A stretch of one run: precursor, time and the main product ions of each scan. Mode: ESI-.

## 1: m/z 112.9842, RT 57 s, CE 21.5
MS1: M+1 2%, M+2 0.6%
S (over 30%): 68.994
M (10 to 30%): 112.984
W (up to 10%): 84.989, 71.045

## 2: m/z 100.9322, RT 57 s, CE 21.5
S (over 30%): 100.932, 100.925, 99.924
W (up to 10%): 101.060, 101.023, 101.004

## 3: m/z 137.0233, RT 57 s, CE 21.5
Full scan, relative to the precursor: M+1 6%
S (over 30%): 137.023
M (10 to 30%): 93.033
W (up to 10%): 108.898, 93.044, 70.974

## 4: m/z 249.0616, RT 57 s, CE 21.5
S (over 30%): 112.984
M (10 to 30%): 161.045, 117.054
W (up to 10%): 136.047, 115.002, 72.991

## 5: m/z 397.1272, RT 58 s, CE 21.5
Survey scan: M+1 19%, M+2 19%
S (over 30%): 199.097
M (10 to 30%): 102.955, 92.927
W (up to 10%): 397.128, 257.954, 228.902, 197.021, 155.107, 112.984, 108.068

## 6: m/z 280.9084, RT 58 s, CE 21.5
S (over 30%): 163.003, 129.018, 112.984
M (10 to 30%): 131.022

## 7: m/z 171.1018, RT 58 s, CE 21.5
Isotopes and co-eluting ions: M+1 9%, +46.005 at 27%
S (over 30%): 171.102
M (10 to 30%): 127.075, 102.955
W (up to 10%): 153.091, 128.079, 127.111, 125.096, 112.002, 109.065, 83.012

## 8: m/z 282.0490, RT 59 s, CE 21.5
S (over 30%): 282.049
W (up to 10%): 236.092, 164.006, 163.002, 162.055, 145.028, 123.044, 119.049, 112.984

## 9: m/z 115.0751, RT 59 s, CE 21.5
S (over 30%): 115.075, 99.924
M (10 to 30%): 99.044
W (up to 10%): 101.059, 97.930, 71.049, 71.012, 68.994, 59.012, 58.004

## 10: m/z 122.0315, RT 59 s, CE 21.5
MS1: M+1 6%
S (over 30%): 122.031
W (up to 10%): 94.028, 70.498, 61.987

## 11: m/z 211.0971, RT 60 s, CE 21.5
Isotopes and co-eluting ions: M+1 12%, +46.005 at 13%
S (over 30%): 211.097, 167.107

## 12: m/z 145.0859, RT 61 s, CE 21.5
S (over 30%): 145.086, 115.919, 101.059, 99.080
M (10 to 30%): 100.932, 83.049
W (up to 10%): 127.075, 116.920, 99.924, 59.012

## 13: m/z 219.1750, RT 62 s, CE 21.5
S (over 30%): 219.175
M (10 to 30%): 129.018, 99.007
W (up to 10%): 173.008, 112.986, 111.007, 85.028, 83.012, 73.028, 57.033

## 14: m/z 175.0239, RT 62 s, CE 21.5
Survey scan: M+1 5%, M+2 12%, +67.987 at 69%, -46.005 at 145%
S (over 30%): 175.024, 146.960, 115.002
M (10 to 30%): 87.007, 71.012, 59.012
W (up to 10%): 85.028, 75.007, 72.992

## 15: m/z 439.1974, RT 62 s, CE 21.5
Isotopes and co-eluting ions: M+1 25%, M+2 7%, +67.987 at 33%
S (over 30%): 175.024
M (10 to 30%): 333.171
W (up to 10%): 205.159, 115.002, 112.984

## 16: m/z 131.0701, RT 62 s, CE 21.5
S (over 30%): 131.070, 85.064
M (10 to 30%): 115.919, 113.925, 99.924, 87.044
W (up to 10%): 113.023, 103.075, 100.932, 59.012

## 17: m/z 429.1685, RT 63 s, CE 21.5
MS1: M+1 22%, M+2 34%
S (over 30%): 175.024
M (10 to 30%): 429.167, 333.171
W (up to 10%): 205.159, 115.002, 112.984

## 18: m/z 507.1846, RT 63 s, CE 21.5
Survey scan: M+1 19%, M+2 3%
S (over 30%): 112.984
W (up to 10%): 68.994

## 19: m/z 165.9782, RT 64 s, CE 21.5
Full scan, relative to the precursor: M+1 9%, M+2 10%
S (over 30%): 165.978
W (up to 10%): 151.039, 138.055, 134.006, 57.974

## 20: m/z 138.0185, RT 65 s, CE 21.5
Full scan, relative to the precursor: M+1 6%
S (over 30%): 138.018
M (10 to 30%): 108.020
W (up to 10%): 111.007, 94.036, 69.047, 69.043

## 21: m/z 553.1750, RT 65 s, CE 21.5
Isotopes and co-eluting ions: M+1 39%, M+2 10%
S (over 30%): 158.974
M (10 to 30%): 115.919, 100.932

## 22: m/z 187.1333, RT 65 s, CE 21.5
S (over 30%): 187.133, 125.096
M (10 to 30%): 143.107
W (up to 10%): 169.123, 169.086, 129.091, 129.054, 115.075, 87.044, 59.012

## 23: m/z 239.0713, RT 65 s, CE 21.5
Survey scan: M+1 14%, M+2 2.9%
S (over 30%): 239.071
M (10 to 30%): 195.138, 93.033
W (up to 10%): 223.028, 221.118, 195.102, 167.106, 151.112, 117.033, 83.012

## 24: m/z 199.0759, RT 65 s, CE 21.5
S (over 30%): 199.076, 93.033
M (10 to 30%): 155.107
W (up to 10%): 137.096, 110.942, 101.059

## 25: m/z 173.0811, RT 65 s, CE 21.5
S (over 30%): 173.081, 127.112, 59.012
M (10 to 30%): 155.107, 114.018, 111.080, 99.007, 71.012, 57.033
W (up to 10%): 129.091

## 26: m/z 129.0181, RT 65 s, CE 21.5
S (over 30%): 129.018, 99.924, 85.064, 85.028, 67.017, 57.033
M (10 to 30%): 98.918

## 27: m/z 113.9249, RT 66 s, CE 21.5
S (over 30%): 113.925, 69.998, 68.994
M (10 to 30%): 97.930
W (up to 10%): 55.012

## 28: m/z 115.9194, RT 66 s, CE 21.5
S (over 30%): 115.919
M (10 to 30%): 99.924
W (up to 10%): 70.775

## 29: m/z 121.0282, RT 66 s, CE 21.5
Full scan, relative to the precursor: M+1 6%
S (over 30%): 121.028
W (up to 10%): 120.984

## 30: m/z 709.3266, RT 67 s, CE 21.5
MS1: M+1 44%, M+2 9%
S (over 30%): 315.127

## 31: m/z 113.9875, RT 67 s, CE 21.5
S (over 30%): 69.998, 68.994
M (10 to 30%): 113.988, 97.930
W (up to 10%): 99.044, 90.938, 53.947

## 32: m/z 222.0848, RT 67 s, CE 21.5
S (over 30%): 222.085
M (10 to 30%): 195.138, 178.095, 166.062, 150.099, 135.039, 122.032, 72.052, 71.049, 69.033

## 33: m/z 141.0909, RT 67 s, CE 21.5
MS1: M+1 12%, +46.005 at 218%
S (over 30%): 141.091
W (up to 10%): 99.080, 73.063, 65.997, 52.991

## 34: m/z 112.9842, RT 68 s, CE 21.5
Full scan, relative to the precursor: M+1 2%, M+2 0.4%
S (over 30%): 68.994
M (10 to 30%): 112.984

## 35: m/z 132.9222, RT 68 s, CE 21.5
S (over 30%): 115.919
M (10 to 30%): 132.922
W (up to 10%): 116.920, 100.932

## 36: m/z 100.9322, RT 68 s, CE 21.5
S (over 30%): 100.932, 100.925, 99.924
W (up to 10%): 101.059, 101.023, 100.966, 100.902

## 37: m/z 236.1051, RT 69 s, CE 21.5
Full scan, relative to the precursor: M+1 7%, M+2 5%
S (over 30%): 236.105
W (up to 10%): 221.150, 218.094, 192.115

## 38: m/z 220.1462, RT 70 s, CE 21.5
S (over 30%): 220.146
W (up to 10%): 177.091, 149.096, 134.036, 121.028, 71.049, 69.033

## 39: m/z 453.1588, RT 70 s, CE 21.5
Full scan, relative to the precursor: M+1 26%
S (over 30%): 158.974, 115.919
M (10 to 30%): 100.932, 70.056
W (up to 10%): 112.984, 70.052

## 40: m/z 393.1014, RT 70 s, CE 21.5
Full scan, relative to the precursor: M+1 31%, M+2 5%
S (over 30%): 393.101, 175.024
M (10 to 30%): 171.946
W (up to 10%): 375.090, 333.171, 320.072, 205.159, 116.927, 115.002, 99.924

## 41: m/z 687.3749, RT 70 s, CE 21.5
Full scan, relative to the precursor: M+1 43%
S (over 30%): 293.176
M (10 to 30%): 236.105, 221.154, 175.024

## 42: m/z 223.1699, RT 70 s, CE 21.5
S (over 30%): 223.167, 195.138, 166.062
W (up to 10%): 69.036, 69.032

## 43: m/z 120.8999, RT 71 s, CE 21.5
S (over 30%): 120.900
M (10 to 30%): 113.022, 94.029

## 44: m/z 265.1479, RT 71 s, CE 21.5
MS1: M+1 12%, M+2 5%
S (over 30%): 265.148
W (up to 10%): 96.958

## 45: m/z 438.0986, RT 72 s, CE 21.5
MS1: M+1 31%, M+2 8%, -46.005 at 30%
S (over 30%): 393.101, 144.922, 115.919
M (10 to 30%): 358.088, 116.927, 100.932, 99.924
W (up to 10%): 320.072, 174.040, 171.947

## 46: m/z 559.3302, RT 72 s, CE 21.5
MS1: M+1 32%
S (over 30%): 265.148

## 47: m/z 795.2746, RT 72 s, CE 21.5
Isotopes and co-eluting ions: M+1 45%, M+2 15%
S (over 30%): 158.974, 115.919
M (10 to 30%): 265.148, 100.932

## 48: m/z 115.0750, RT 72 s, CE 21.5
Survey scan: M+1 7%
S (over 30%): 99.924
M (10 to 30%): 115.075
W (up to 10%): 99.044, 97.930, 68.994

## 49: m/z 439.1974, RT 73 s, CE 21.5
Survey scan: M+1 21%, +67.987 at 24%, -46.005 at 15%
S (over 30%): 175.024
M (10 to 30%): 394.103, 333.171, 112.984
W (up to 10%): 393.191, 265.148, 145.922, 144.922, 115.920, 115.002

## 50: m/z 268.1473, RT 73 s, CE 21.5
S (over 30%): 268.149, 224.173
W (up to 10%): 223.169, 223.134, 211.092, 142.094, 141.091, 98.954, 59.012

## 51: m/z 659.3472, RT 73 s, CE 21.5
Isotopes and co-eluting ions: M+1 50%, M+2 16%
S (over 30%): 265.148

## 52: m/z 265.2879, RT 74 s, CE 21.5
S (over 30%): 96.958

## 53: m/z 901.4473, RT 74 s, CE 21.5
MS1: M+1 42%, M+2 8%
S (over 30%): 265.148

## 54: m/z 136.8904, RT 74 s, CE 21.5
S (over 30%): 136.890
W (up to 10%): 93.033

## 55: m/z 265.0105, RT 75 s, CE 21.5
S (over 30%): 96.958

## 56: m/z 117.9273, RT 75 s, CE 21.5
S (over 30%): 117.927, 99.924
W (up to 10%): 101.923, 100.924

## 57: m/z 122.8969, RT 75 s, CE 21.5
S (over 30%): 123.044, 123.027, 123.019, 123.007

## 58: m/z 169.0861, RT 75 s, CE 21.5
S (over 30%): 169.086, 125.096
M (10 to 30%): 134.893
W (up to 10%): 134.864, 125.059

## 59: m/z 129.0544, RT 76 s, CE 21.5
S (over 30%): 129.054, 99.925, 85.028, 67.017
M (10 to 30%): 64.041

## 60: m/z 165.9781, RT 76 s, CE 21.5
S (over 30%): 165.978
W (up to 10%): 151.039, 138.055, 136.891, 116.927, 57.974

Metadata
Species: Solanum lycopersicum
MS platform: Thermo Q Exactive Plus Orbitrap
Preparation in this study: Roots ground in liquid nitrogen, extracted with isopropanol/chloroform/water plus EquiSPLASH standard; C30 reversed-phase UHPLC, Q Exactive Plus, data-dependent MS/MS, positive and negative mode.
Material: roots
Method: C30 reversed phase, negative mode
Strain: Moneymaker
Extract: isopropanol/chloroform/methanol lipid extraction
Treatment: hypoxia (48 h waterlogging)
Title: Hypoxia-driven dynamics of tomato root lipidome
